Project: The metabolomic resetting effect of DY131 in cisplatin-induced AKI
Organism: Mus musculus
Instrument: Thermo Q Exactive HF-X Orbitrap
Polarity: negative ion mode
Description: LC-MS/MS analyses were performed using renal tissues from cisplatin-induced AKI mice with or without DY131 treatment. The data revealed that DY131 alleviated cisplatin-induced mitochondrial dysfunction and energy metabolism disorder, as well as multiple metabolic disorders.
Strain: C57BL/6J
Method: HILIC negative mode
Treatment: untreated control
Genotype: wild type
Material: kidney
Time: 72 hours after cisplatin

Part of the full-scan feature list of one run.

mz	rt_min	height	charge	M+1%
352.050	4.00	1.1e5	-	-
277.024	4.03	1.6e5	-	-
247.013	4.05	1.9e5	-	-
79.956	4.06	7.4e4	-	-
211.081	4.06	7.3e4	-	-
140.009	4.08	1.3e5	-	-
85.003	4.09	1.1e5	-	-
183.015	4.09	8.8e4	-	-
109.051	4.09	7.2e4	-	-
146.023	4.09	4.9e4	-	-
162.022	4.09	4.4e4	-	-
135.049	4.11	1.7e5	-	-
99.007	4.11	1.0e5	-	-
107.035	4.11	3.4e4	-	-
119.975	4.12	1.3e5	-	-
126.030	4.14	6.1e4	-	-
160.910	4.14	2.3e4	-	-
325.088	4.15	3.2e4	-	-
165.055	4.15	2.8e4	-	-
249.078	4.17	5.1e4	-	-
183.076	4.17	3.0e4	-	-
164.034	4.17	2.6e4	-	-
197.042	4.18	1.5e5	-	-
133.015	4.18	8.9e4	-	-
130.086	4.18	7.3e4	-	-
95.951	4.18	5.3e4	-	-
103.980	4.18	4.1e4	-	-
260.088	4.18	3.0e4	-	-
235.973	4.18	1.7e4	-	-
308.077	4.20	1.1e5	-	-
203.022	4.20	4.5e4	-	-
451.090	4.20	4.3e4	-	-
469.100	4.20	4.3e4	-	-
461.249	4.20	3.9e4	-	-
296.073	4.22	8.8e4	-	-
114.001	4.22	7.0e4	-	-
73.028	4.23	5.5e4	-	-
345.080	4.23	2.1e4	-	-
261.007	4.25	1.3e5	-	-
105.018	4.25	2.9e4	-	-
320.012	4.25	1.4e4	-	-
177.979	4.26	6.0e4	-	-
202.025	4.26	3.9e4	-	-
211.108	4.26	3.6e4	-	-
293.176	4.26	2.6e4	-	-
318.060	4.26	2.0e4	-	-
129.055	4.28	6.4e4	-	-
204.052	4.28	5.3e4	-	-
214.014	4.28	3.8e4	-	-
193.008	4.28	2.6e4	-	-
140.045	4.28	2.4e4	-	-
167.118	4.28	1.8e4	-	-
290.001	4.29	4.9e4	-	-
185.081	4.29	2.9e4	-	-
194.045	4.29	2.1e4	-	-
228.991	4.29	1.3e4	-	-
220.064	4.31	6.2e4	-	-
168.102	4.31	1.4e4	-	-
864.573	4.32	5.1e4	-	-
568.269	4.34	1.5e5	-	-
116.070	4.34	6.5e4	-	-
86.024	4.34	6.2e4	-	-
242.078	4.35	1.1e5	-	-
295.227	4.35	1.4e4	-	-
218.006	4.37	6.5e4	-	-
172.097	4.37	2.7e4	-	-
185.056	4.37	2.2e4	-	-
209.045	4.37	1.5e4	-	-
153.029	4.39	8.0e4	-	-
114.018	4.39	6.3e4	-	-
186.076	4.39	5.2e4	-	-
306.057	4.39	4.5e4	-	-
156.048	4.39	3.0e4	-	-
162.055	4.39	2.9e4	-	-
177.033	4.40	2.0e5	-	-
319.139	4.40	7.8e4	-	-
166.050	4.40	5.5e4	-	-
191.978	4.40	3.0e4	-	-
173.081	4.40	2.5e4	-	-
239.077	4.40	2.2e4	-	-
225.168	4.40	2.2e4	-	-
297.152	4.40	1.7e4	-	-
224.051	4.40	1.7e4	-	-
621.304	4.42	2.2e5	-	-
96.959	4.42	1.4e5	-	-
311.171	4.42	8.5e4	-	-
256.094	4.42	6.1e4	-	-
199.071	4.42	3.5e4	-	-
173.985	4.42	2.3e4	-	-
193.994	4.42	1.8e4	-	-
210.016	4.42	1.1e4	-	-
254.114	4.43	2.1e5	1	14
110.035	4.43	9.3e4	-	-
94.979	4.43	7.8e4	-	-
95.951	4.43	6.3e4	-	-
212.067	4.43	6.1e4	-	-
114.001	4.43	6.0e4	-	-
172.957	4.43	3.3e4	-	-
850.594	4.43	3.3e4	-	-
236.104	4.43	2.3e4	-	-
325.183	4.45	2.7e4	-	-
865.578	4.45	2.6e4	-	-
145.061	4.45	2.4e4	-	-
82.029	4.45	1.2e4	-	-
595.288	4.48	9.7e4	-	-
137.034	4.48	3.5e4	-	-
160.039	4.48	2.3e4	-	-
227.139	4.48	2.2e4	-	-
317.109	4.48	2.0e4	-	-
238.021	4.48	1.9e4	-	-
139.014	4.48	1.8e4	-	-
116.933	4.50	1.9e5	-	-
206.048	4.50	1.8e5	1	12
131.993	4.50	1.8e5	-	-
144.029	4.50	7.4e4	-	-
126.018	4.50	5.8e4	-	-
269.212	4.50	1.7e4	-	-
278.088	4.51	2.3e5	-	-
88.039	4.51	1.7e5	-	-
200.092	4.51	9.5e4	-	-
140.034	4.51	5.5e4	-	-
270.109	4.51	2.2e4	-	-
192.958	4.51	1.7e4	-	-
496.268	4.53	1.2e5	-	-
260.077	4.53	1.0e5	-	-
152.034	4.53	7.6e4	-	-
86.006	4.53	6.2e4	-	-
188.092	4.53	2.5e4	-	-
185.081	4.53	2.4e4	-	-
182.081	4.53	2.1e4	-	-
136.862	4.53	2.0e4	-	-
190.036	4.53	1.8e4	-	-
214.107	4.53	1.6e4	-	-
108.044	4.53	1.4e4	-	-
149.045	4.53	1.0e4	-	-
308.077	4.54	1.0e5	-	-
132.867	4.54	4.2e4	-	-
150.055	4.54	3.3e4	-	-
597.304	4.56	7.9e4	-	-
409.235	4.56	3.1e4	-	-
297.061	4.56	3.0e4	-	-
345.079	4.56	1.3e4	-	-
116.034	4.57	6.2e4	-	-
256.058	4.59	2.2e5	-	-
258.056	4.59	8.0e4	-	-
203.022	4.60	5.6e4	-	-
220.082	4.60	2.5e4	-	-
194.081	4.60	1.3e4	-	-
571.287	4.62	2.2e5	-	-
183.015	4.62	6.2e4	-	-
215.032	4.62	2.4e4	-	-
284.267	4.62	2.2e4	-	-
188.056	4.62	1.2e4	-	-
285.094	4.64	3.1e4	-	-
299.005	4.64	1.8e4	-	-
167.034	4.64	1.6e4	-	-
150.015	4.65	4.0e4	-	-
187.097	4.65	2.8e4	-	-
219.977	4.65	2.5e4	-	-
169.097	4.65	2.4e4	-	-
218.006	4.67	8.5e4	1	22
374.991	4.67	2.3e4	-	-
108.044	4.67	1.3e4	-	-
96.008	4.68	4.0e4	-	-
160.060	4.70	1.0e5	-	-
297.243	4.70	2.5e4	-	-
269.212	4.70	1.7e4	-	-
120.037	4.71	9.2e4	-	-
112.998	4.71	7.2e4	-	-
322.060	4.71	5.8e4	-	-
253.092	4.71	4.6e4	-	-
193.071	4.71	2.9e4	-	-
250.144	4.71	2.1e4	-	-
183.015	4.73	8.6e4	-	-
206.154	4.73	4.5e4	-	-
186.076	4.73	4.2e4	-	-
173.002	4.73	3.2e4	-	-
246.074	4.73	3.0e4	-	-
324.093	4.73	2.2e4	-	-
328.980	4.75	2.2e5	-	-
257.114	4.75	1.9e5	-	-
432.090	4.75	1.5e5	-	-
78.958	4.75	1.5e5	-	-
129.055	4.75	7.3e4	-	-
191.019	4.75	6.3e4	-	-
137.023	4.75	5.3e4	-	-
185.056	4.75	4.2e4	-	-
250.963	4.75	3.7e4	-	-
235.973	4.75	3.0e4	-	-
80.964	4.75	2.9e4	-	-
242.078	4.75	2.7e4	-	-
103.980	4.75	2.4e4	-	-
208.027	4.75	2.0e4	-	-
194.081	4.75	2.0e4	-	-
150.041	4.76	1.8e5	-	-
125.899	4.76	1.2e5	-	-
286.002	4.76	9.1e4	-	-
127.896	4.76	5.3e4	-	-
82.953	4.76	4.3e4	-	-
221.066	4.76	4.0e4	-	-
